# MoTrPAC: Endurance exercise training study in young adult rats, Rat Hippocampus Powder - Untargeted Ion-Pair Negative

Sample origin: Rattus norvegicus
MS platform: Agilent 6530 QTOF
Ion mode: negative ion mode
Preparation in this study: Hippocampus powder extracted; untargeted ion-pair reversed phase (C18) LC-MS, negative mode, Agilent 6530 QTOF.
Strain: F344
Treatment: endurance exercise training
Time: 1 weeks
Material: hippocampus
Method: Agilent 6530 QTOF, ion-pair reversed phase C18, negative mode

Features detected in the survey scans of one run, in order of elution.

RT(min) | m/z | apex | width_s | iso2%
0.22 | 634.882 | 1.2e3 | 8 | -
0.25 | 696.914 | 1.0e3 | 21 | -
0.30 | 310.203 | 1.1e3 | 14 | -
0.32 | 59.015 | 3.6e3 | 7 | -
0.32 | 432.954 | 1.0e3 | 24 | -
0.37 | 638.971 | 1.4e3 | 12 | -
0.38 | 640.958 | 1.0e3 | 8 | -
0.40 | 698.947 | 1.0e3 | 8 | -
0.42 | 540.978 | 1.2e3 | 8 | -
0.42 | 522.971 | 1.0e3 | 24 | -
0.43 | 690.916 | 1.1e3 | 19 | -
0.47 | 574.952 | 1.4e3 | 27 | -
0.50 | 532.923 | 1.2e3 | 23 | -
0.57 | 618.915 | 1.0e3 | 13 | -
0.58 | 562.981 | 1.3e3 | 19 | -
0.60 | 610.901 | 1.3e3 | 16 | -
0.65 | 534.924 | 1.2e3 | 6 | -
0.65 | 710.881 | 1.0e3 | 8 | -
0.78 | 574.960 | 1.1e3 | 7 | -
0.80 | 587.002 | 1.4e3 | 19 | -
0.83 | 640.946 | 1.1e3 | 7 | -
0.85 | 522.973 | 1.2e3 | 9 | -
0.86 | 562.983 | 1.1e3 | 5 | -
0.86 | 482.987 | 1.1e3 | 17 | -
0.86 | 392.966 | 9.9e2 | 10 | -
0.88 | 957.970 | 1.4e3 | 12 | -
0.88 | 534.917 | 1.3e3 | 8 | -
0.88 | 698.943 | 1.2e3 | 15 | -
0.90 | 955.972 | 3.4e3 | 12 | -
0.90 | 618.918 | 1.2e3 | 8 | -
0.90 | 576.933 | 1.1e3 | 15 | -
0.93 | 1033.988 | 2.2e3 | 13 | -
0.95 | 1037.931 | 3.1e3 | 16 | -
1.00 | 644.990 | 3.9e3 | 7 | -
1.00 | 602.971 | 3.8e3 | 7 | -
1.00 | 744.980 | 3.4e3 | 5 | -
1.00 | 538.994 | 2.8e3 | 5 | -
1.00 | 842.953 | 2.6e3 | 4 | -
1.00 | 858.920 | 2.4e3 | 8 | -
1.00 | 924.960 | 2.3e3 | 4 | -
1.00 | 965.997 | 1.6e3 | 7 | -
1.01 | 1108.939 | 2.1e3 | 10 | -
1.01 | 718.942 | 1.2e3 | 7 | -
1.03 | 660.962 | 3.7e3 | 6 | -
1.03 | 676.939 | 3.3e3 | 7 | -
1.03 | 578.959 | 2.8e3 | 6 | -
1.08 | 1049.901 | 2.1e3 | 5 | -
1.10 | 788.935 | 2.4e3 | 6 | -
1.10 | 1052.930 | 2.3e3 | 6 | -
1.10 | 999.910 | 2.1e3 | 6 | -
1.11 | 633.939 | 4.9e3 | 6 | -
1.11 | 1158.932 | 4.7e3 | 7 | -
1.11 | 1123.919 | 4.3e3 | 8 | -
1.11 | 1023.874 | 3.8e3 | 8 | -
1.11 | 354.964 | 3.2e3 | 6 | -
1.11 | 993.043 | 2.1e3 | 6 | -
1.13 | 1123.960 | 4.8e3 | 10 | -
1.13 | 1082.914 | 4.7e3 | 10 | -
1.13 | 254.982 | 4.0e3 | 4 | -
1.13 | 1147.927 | 3.9e3 | 8 | -
1.13 | 1026.983 | 3.8e3 | 8 | -
1.13 | 1188.379 | 2.8e3 | 8 | -
1.13 | 1181.888 | 2.4e3 | 8 | -
1.13 | 1017.942 | 2.2e3 | 6 | -
1.21 | 325.125 | 3.5e3 | 4 | -
1.23 | 669.095 | 3.6e3 | 3 | -
1.23 | 667.230 | 3.4e3 | 3 | -
1.23 | 286.978 | 3.1e3 | 4 | -
1.23 | 316.117 | 2.7e3 | 4 | -
1.23 | 278.981 | 2.2e3 | 5 | -
1.25 | 410.127 | 4.1e3 | 4 | -
1.25 | 660.156 | 3.7e3 | 3 | -
1.25 | 739.188 | 2.6e3 | 4 | -
1.25 | 271.004 | 2.4e3 | 6 | -
1.25 | 653.119 | 2.3e3 | 6 | -
1.25 | 794.109 | 2.0e3 | 5 | -
1.25 | 778.135 | 1.9e3 | 5 | -
1.25 | 537.008 | 1.7e3 | 5 | -
1.25 | 669.218 | 1.1e3 | 4 | -
1.26 | 331.093 | 3.6e3 | 5 | -
1.26 | 508.125 | 2.1e3 | 4 | -
1.26 | 459.140 | 1.8e3 | 5 | -
1.26 | 521.034 | 1.3e3 | 6 | -
1.26 | 464.078 | 1.0e3 | 5 | -
1.28 | 374.037 | 3.6e3 | 7 | -
1.28 | 364.093 | 2.0e3 | 7 | -
1.28 | 983.317 | 1.4e3 | 6 | -
1.30 | 513.162 | 3.8e3 | 4 | -
1.30 | 601.203 | 3.5e3 | 4 | -
1.30 | 726.218 | 3.2e3 | 4 | -
1.30 | 664.302 | 2.3e3 | 4 | -
1.30 | 988.354 | 1.4e3 | 4 | -
1.30 | 645.251 | 1.3e3 | 4 | -
1.31 | 407.203 | 2.3e3 | 4 | -
1.31 | 470.133 | 1.9e3 | 6 | -
1.31 | 519.222 | 1.8e3 | 4 | -
1.31 | 1125.476 | 1.6e3 | 4 | -
1.31 | 1170.037 | 1.4e3 | 4 | -
1.31 | 863.340 | 1.2e3 | 4 | -
1.31 | 1057.420 | 1.1e3 | 5 | -
1.31 | 1188.582 | 1.1e3 | 5 | -
1.33 | 1041.495 | 4.9e3 | 4 | 20
1.33 | 518.228 | 4.8e3 | 6 | -
1.33 | 1073.393 | 3.1e3 | 6 | 33
1.33 | 669.340 | 2.2e3 | 4 | -
1.33 | 1193.616 | 1.8e3 | 4 | -
1.33 | 277.060 | 1.7e3 | 6 | -
1.33 | 276.131 | 1.6e3 | 5 | -
1.33 | 670.266 | 1.5e3 | 5 | -
1.33 | 738.326 | 1.4e3 | 4 | -
1.33 | 664.214 | 1.1e3 | 6 | -
1.33 | 676.320 | 1.1e3 | 4 | -
1.33 | 628.177 | 1.0e3 | 4 | -
1.35 | 857.458 | 4.6e3 | 4 | -
1.35 | 1079.449 | 2.0e3 | 5 | -
1.35 | 191.019 | 1.4e3 | 5 | -
1.35 | 561.225 | 1.0e3 | 4 | -
1.36 | 1045.011 | 4.2e3 | 6 | -
1.36 | 487.178 | 3.8e3 | 4 | -
1.36 | 796.283 | 1.4e3 | 6 | -
1.36 | 686.238 | 1.3e3 | 4 | -
1.36 | 283.114 | 1.3e3 | 7 | -
1.38 | 169.062 | 1.1e3 | 4 | -
1.38 | 192.089 | 1.1e3 | 10 | -
1.38 | 413.109 | 9.9e2 | 6 | -
1.40 | 265.027 | 4.7e3 | 4 | -
1.40 | 575.268 | 3.9e3 | 4 | -
1.40 | 313.129 | 3.9e3 | 4 | -
1.40 | 716.287 | 3.9e3 | 6 | -
1.40 | 437.076 | 2.8e3 | 6 | -
1.40 | 710.232 | 2.2e3 | 3 | -
1.40 | 271.081 | 1.6e3 | 4 | -
1.40 | 397.115 | 1.2e3 | 8 | -
1.41 | 726.236 | 4.6e3 | 4 | -
1.41 | 637.214 | 4.1e3 | 4 | -
1.41 | 455.087 | 3.7e3 | 5 | -
1.41 | 899.350 | 3.2e3 | 4 | -
1.41 | 448.093 | 3.0e3 | 4 | -
1.41 | 909.302 | 2.9e3 | 4 | -
1.41 | 482.129 | 2.9e3 | 5 | -
1.41 | 768.283 | 2.6e3 | 4 | -
1.41 | 1050.321 | 2.6e3 | 5 | -
1.41 | 543.170 | 2.3e3 | 4 | -
1.41 | 998.325 | 1.5e3 | 3 | -
1.41 | 454.090 | 1.4e3 | 6 | -
1.41 | 1092.369 | 1.2e3 | 4 | -
1.41 | 293.064 | 9.9e2 | 5 | -
1.43 | 778.232 | 4.2e3 | 6 | -
1.43 | 867.255 | 3.4e3 | 4 | -
1.43 | 694.139 | 2.7e3 | 6 | -
1.43 | 1008.275 | 2.3e3 | 4 | -
1.43 | 889.236 | 2.2e3 | 4 | -
1.43 | 242.080 | 1.9e3 | 15 | -
1.43 | 684.190 | 1.7e3 | 4 | -
1.43 | 1030.255 | 1.6e3 | 4 | -
1.43 | 748.217 | 1.4e3 | 4 | -
1.43 | 1191.338 | 1.2e3 | 5 | -
1.43 | 879.283 | 1.1e3 | 7 | -
1.43 | 706.170 | 1.0e3 | 4 | -
1.45 | 919.249 | 3.5e3 | 6 | -
1.45 | 835.157 | 3.1e3 | 4 | -
1.45 | 758.167 | 2.7e3 | 6 | -
1.45 | 1018.224 | 2.5e3 | 6 | -
1.45 | 617.148 | 2.5e3 | 6 | -
1.45 | 1060.270 | 2.4e3 | 6 | -
1.45 | 1181.223 | 2.1e3 | 6 | -
1.45 | 606.119 | 1.9e3 | 11 | -
1.45 | 1139.173 | 1.8e3 | 5 | -
1.45 | 998.159 | 1.6e3 | 6 | -
1.45 | 915.153 | 1.5e3 | 6 | -
1.45 | 318.988 | 1.5e3 | 13 | -
1.45 | 1187.244 | 1.4e3 | 4 | -
1.45 | 1171.276 | 1.4e3 | 5 | -
1.45 | 873.110 | 1.4e3 | 5 | -
1.45 | 847.187 | 1.4e3 | 5 | -
1.45 | 988.212 | 1.4e3 | 4 | -
1.45 | 1046.223 | 1.4e3 | 4 | -
1.45 | 1159.241 | 1.3e3 | 6 | -
1.45 | 774.140 | 1.3e3 | 5 | -
1.45 | 716.124 | 1.2e3 | 5 | -
1.45 | 921.165 | 1.2e3 | 5 | -
1.45 | 633.121 | 1.1e3 | 4 | -
1.45 | 732.090 | 1.1e3 | 4 | -
1.45 | 1102.314 | 1.1e3 | 4 | -
1.45 | 1072.300 | 1.0e3 | 4 | -
1.45 | 905.208 | 1.0e3 | 6 | -
1.45 | 961.295 | 1.0e3 | 7 | -
1.46 | 78.960 | 3.4e3 | 18 | -
1.46 | 899.188 | 2.6e3 | 6 | -
1.46 | 1040.204 | 2.3e3 | 6 | -
1.46 | 1056.175 | 1.8e3 | 5 | -
1.46 | 1078.156 | 1.4e3 | 4 | -
1.46 | 1082.251 | 1.4e3 | 6 | -
1.46 | 941.234 | 1.0e3 | 7 | -
1.48 | 1197.195 | 1.2e3 | 8 | -
1.48 | 1062.181 | 1.2e3 | 5 | -
1.48 | 937.141 | 1.1e3 | 7 | -
1.48 | 895.092 | 1.0e3 | 7 | -
1.50 | 647.163 | 3.6e3 | 12 | -
1.50 | 643.070 | 2.0e3 | 13 | -
